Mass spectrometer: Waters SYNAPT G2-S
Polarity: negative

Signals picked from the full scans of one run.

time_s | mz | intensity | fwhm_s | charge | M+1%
556 | 393.156 | 4.3e3 | 5 | - | -
556 | 731.204 | 3.5e3 | 4 | - | -
556 | 268.156 | 3.4e3 | 5 | - | -
556 | 410.069 | 3.4e3 | 38 | - | -
556 | 483.298 | 3.3e3 | 4 | - | -
557 | 487.199 | 2.7e4 | 4 | 1 | 25
557 | 309.044 | 2.2e4 | 11 | 1 | 17
557 | 495.298 | 1.5e4 | 5 | 1 | 29
557 | 403.141 | 1.3e4 | 6 | 1 | 28
557 | 401.195 | 1.1e4 | 7 | - | -
557 | 295.228 | 1.1e4 | 10 | 1 | 19
557 | 354.139 | 9.5e3 | 10 | 1 | 28
557 | 431.049 | 8.2e3 | 25 | - | -
557 | 289.145 | 8.2e3 | 4 | - | -
557 | 574.290 | 7.4e3 | 4 | - | -
557 | 599.146 | 5.5e3 | 40 | - | -
557 | 587.235 | 4.5e3 | 16 | - | -
557 | 515.191 | 3.7e3 | 7 | - | -
557 | 471.128 | 3.5e3 | 5 | - | -
557 | 217.123 | 3.3e3 | 4 | - | -
557 | 555.184 | 3.2e3 | 4 | - | -
558 | 517.207 | 2.8e4 | 5 | 1 | 28
558 | 391.174 | 9.9e3 | 10 | 1 | 26
558 | 191.074 | 6.6e3 | 23 | - | -
558 | 475.308 | 6.1e3 | 4 | - | -
558 | 227.107 | 6.0e3 | 5 | - | -
558 | 299.166 | 4.5e3 | 7 | - | -
558 | 316.200 | 3.6e3 | 6 | - | -
558 | 700.204 | 3.6e3 | 35 | 1 | 47
558 | 444.243 | 3.4e3 | 7 | 1 | 39
558 | 379.087 | 3.3e3 | 12 | - | -
558 | 231.137 | 3.2e3 | 7 | - | -
559 | 359.187 | 2.6e4 | 7 | - | -
559 | 393.193 | 2.5e4 | 7 | 1 | 23
559 | 559.218 | 1.6e4 | 5 | 1 | 24
559 | 407.172 | 1.5e4 | 5 | 1 | 24
559 | 250.145 | 9.1e3 | 5 | - | -
559 | 749.251 | 7.7e3 | 4 | 1 | 37
559 | 549.189 | 6.0e3 | 7 | 1 | 30
559 | 341.105 | 5.0e3 | 34 | - | -
559 | 591.156 | 4.3e3 | 6 | - | -
559 | 771.232 | 3.3e3 | 4 | - | -
559 | 289.181 | 3.3e3 | 5 | - | -
560 | 465.214 | 2.8e4 | 5 | 1 | 25
560 | 384.186 | 7.6e3 | 10 | - | -
560 | 259.028 | 5.9e3 | 13 | - | -
560 | 373.203 | 4.4e3 | 7 | - | -
560 | 288.128 | 4.0e3 | 10 | - | -
560 | 231.070 | 3.3e3 | 19 | - | -
561 | 433.188 | 2.4e4 | 4 | - | -
561 | 293.213 | 9.2e3 | 4 | - | -
561 | 385.074 | 8.6e3 | 6 | 1 | 23
561 | 400.181 | 6.3e3 | 8 | - | -
561 | 675.114 | 5.6e3 | 7 | 1 | 41
561 | 403.211 | 5.1e3 | 5 | - | -
561 | 257.155 | 4.3e3 | 8 | - | -
561 | 440.212 | 4.2e3 | 11 | - | -
561 | 617.336 | 3.8e3 | 4 | - | -
561 | 499.080 | 3.3e3 | 8 | - | -
562 | 283.134 | 1.8e4 | 16 | 1 | 19
562 | 321.003 | 5.9e3 | 7 | - | -
563 | 350.984 | 6.9e3 | 43 | - | -
563 | 293.049 | 5.1e3 | 16 | 1 | 21
564 | 745.255 | 1.4e4 | 10 | 1 | 42
564 | 807.129 | 1.1e4 | 38 | - | -
564 | 747.270 | 9.2e3 | 5 | 1 | 44
564 | 603.229 | 7.0e3 | 6 | 1 | 39
564 | 513.213 | 5.1e3 | 4 | - | -
564 | 605.009 | 4.1e3 | 36 | - | -
565 | 235.033 | 1.5e4 | 15 | - | -
565 | 646.073 | 6.5e3 | 24 | 1 | 30
565 | 317.213 | 6.4e3 | 5 | - | -
566 | 231.059 | 9.1e3 | 7 | - | -
566 | 1125.167 | 5.4e3 | 12 | 1 | 53
566 | 413.183 | 4.4e3 | 5 | - | -
567 | 343.086 | 1.7e4 | 19 | 1 | 18
567 | 160.841 | 8.1e3 | 16 | - | -
567 | 871.142 | 7.8e3 | 12 | 1 | 39
567 | 742.083 | 6.2e3 | 24 | - | -
569 | 197.807 | 2.8e4 | 17 | - | -
569 | 195.810 | 2.3e4 | 17 | - | -
569 | 199.804 | 1.2e4 | 17 | - | -
569 | 915.116 | 1.0e4 | 32 | - | -
569 | 996.109 | 5.4e3 | 21 | 1 | 42
569 | 515.987 | 4.7e3 | 20 | - | -
569 | 356.072 | 4.7e3 | 19 | 1 | 32
569 | 249.150 | 4.4e3 | 5 | - | -
569 | 516.994 | 4.2e3 | 22 | - | -
570 | 265.145 | 2.8e4 | 5 | - | -
570 | 275.941 | 9.3e3 | 14 | 1 | 13
570 | 337.203 | 9.0e3 | 5 | - | -
570 | 162.838 | 6.8e3 | 16 | - | -
570 | 493.282 | 6.4e3 | 5 | - | -
570 | 301.181 | 6.1e3 | 7 | - | -
571 | 122.036 | 2.0e4 | 24 | 1 | 11
571 | 485.086 | 1.1e4 | 35 | 1 | 25
571 | 539.234 | 8.2e3 | 5 | - | -
571 | 733.065 | 6.2e3 | 21 | 1 | 37
571 | 233.154 | 4.9e3 | 6 | - | -
571 | 987.091 | 3.5e3 | 18 | - | -
572 | 625.232 | 2.8e4 | 4 | 1 | 29
572 | 995.108 | 1.7e4 | 23 | - | -
572 | 227.128 | 8.7e3 | 5 | - | -
572 | 247.028 | 5.6e3 | 18 | - | -
572 | 234.048 | 4.9e3 | 10 | - | -
572 | 439.196 | 4.3e3 | 4 | - | -
572 | 879.257 | 4.2e3 | 4 | - | -
572 | 496.073 | 4.0e3 | 4 | - | -
572 | 586.996 | 3.2e3 | 23 | - | -
573 | 489.214 | 1.1e4 | 6 | - | -
573 | 153.081 | 7.9e3 | 23 | - | -
573 | 1009.082 | 6.0e3 | 23 | - | -
573 | 1169.141 | 5.1e3 | 29 | - | -
573 | 479.267 | 3.3e3 | 5 | - | -
574 | 741.081 | 2.3e4 | 26 | - | -
574 | 436.030 | 4.7e3 | 20 | - | -
574 | 231.472 | 4.7e3 | 13 | - | -
575 | 233.095 | 1.9e4 | 19 | - | -
575 | 393.192 | 1.2e4 | 6 | - | -
575 | 665.228 | 1.2e4 | 5 | 1 | 33
575 | 397.223 | 4.0e3 | 5 | - | -
575 | 755.054 | 4.0e3 | 27 | 1 | 34
576 | 235.171 | 8.7e3 | 3 | - | -
576 | 505.209 | 4.7e3 | 4 | - | -
577 | 485.149 | 1.1e4 | 24 | - | -
577 | 505.246 | 9.8e3 | 4 | 1 | 25
577 | 808.132 | 4.7e3 | 36 | 1 | 60
578 | 285.186 | 1.7e4 | 5 | 1 | 20
578 | 407.172 | 1.2e4 | 5 | 1 | 28
578 | 329.176 | 7.7e3 | 6 | 1 | 25
578 | 661.197 | 4.3e3 | 5 | - | -
578 | 583.201 | 4.2e3 | 5 | - | -
579 | 488.058 | 2.3e4 | 31 | 1 | 29
579 | 231.139 | 1.0e4 | 5 | - | -
579 | 916.119 | 3.8e3 | 31 | - | -
579 | 555.121 | 3.3e3 | 7 | - | -
579 | 518.995 | 3.3e3 | 24 | - | -
580 | 317.176 | 3.1e4 | 4 | 1 | 20
580 | 493.245 | 2.3e4 | 13 | 1 | 30
580 | 571.200 | 4.7e3 | 4 | - | -
580 | 747.270 | 3.3e3 | 14 | 1 | 38
581 | 409.188 | 2.2e4 | 6 | 1 | 20
581 | 395.208 | 1.5e4 | 13 | 1 | 22
581 | 663.212 | 6.2e3 | 6 | 1 | 31
581 | 1191.123 | 4.3e3 | 32 | 1 | 52
581 | 581.133 | 3.6e3 | 40 | - | -
581 | 495.260 | 3.4e3 | 24 | 1 | 25
582 | 347.208 | 2.3e4 | 4 | 1 | 17
582 | 573.147 | 1.2e4 | 34 | 1 | 26
582 | 231.483 | 6.2e3 | 6 | - | -
583 | 569.221 | 1.6e4 | 4 | 1 | 32
583 | 761.064 | 1.5e4 | 28 | 1 | 31
583 | 383.185 | 1.0e4 | 4 | - | -
584 | 313.181 | 1.0e4 | 9 | - | -
584 | 937.099 | 1.0e4 | 37 | 1 | 40
584 | 1015.090 | 3.8e3 | 21 | 1 | 38
584 | 523.010 | 3.3e3 | 26 | - | -
586 | 285.149 | 5.1e3 | 5 | - | -
587 | 489.215 | 7.4e3 | 5 | 1 | 31
587 | 745.254 | 6.2e3 | 6 | 1 | 45
587 | 242.028 | 5.3e3 | 5 | - | -
587 | 321.123 | 3.9e3 | 14 | - | -
589 | 287.202 | 1.2e4 | 9 | - | -
589 | 370.951 | 5.0e3 | 28 | - | -
589 | 783.046 | 4.2e3 | 23 | 1 | 34
589 | 513.213 | 4.1e3 | 6 | - | -
589 | 341.105 | 3.8e3 | 29 | - | -
589 | 231.451 | 3.6e3 | 9 | - | -
590 | 406.170 | 7.6e3 | 14 | - | -
590 | 509.037 | 4.6e3 | 20 | - | -
590 | 359.165 | 3.2e3 | 16 | - | -
591 | 531.045 | 1.7e4 | 22 | 1 | 24
591 | 319.192 | 1.3e4 | 5 | 1 | 21
591 | 529.022 | 1.1e4 | 22 | 1 | 24
591 | 355.123 | 1.0e4 | 21 | 1 | 22
591 | 684.077 | 4.8e3 | 27 | 1 | 67
592 | 313.181 | 2.3e4 | 4 | 1 | 27
592 | 297.117 | 1.7e4 | 27 | 1 | 18
592 | 371.208 | 4.6e3 | 5 | - | -
592 | 567.206 | 3.7e3 | 4 | - | -
592 | 667.264 | 3.4e3 | 19 | 1 | 33
593 | 553.190 | 7.3e3 | 4 | - | -
593 | 481.246 | 6.8e3 | 4 | - | -
593 | 273.186 | 5.9e3 | 5 | - | -
593 | 367.153 | 5.8e3 | 4 | - | -
593 | 315.160 | 4.1e3 | 6 | - | -
594 | 297.150 | 1.1e4 | 5 | 1 | 23
594 | 499.073 | 9.8e3 | 17 | 1 | 23
594 | 288.991 | 3.5e3 | 28 | - | -
595 | 425.219 | 2.2e4 | 4 | 1 | 24
595 | 683.073 | 1.6e4 | 29 | - | -
595 | 369.102 | 7.8e3 | 16 | 1 | 22
595 | 793.150 | 6.0e3 | 45 | - | -
595 | 679.244 | 5.1e3 | 5 | - | -
595 | 493.207 | 3.4e3 | 4 | - | -
596 | 321.003 | 1.0e4 | 24 | 1 | 13
596 | 253.015 | 9.2e3 | 29 | - | -
596 | 223.170 | 8.1e3 | 6 | 1 | 15
596 | 602.230 | 5.4e3 | 88 | - | -
596 | 231.105 | 5.2e3 | 6 | - | -
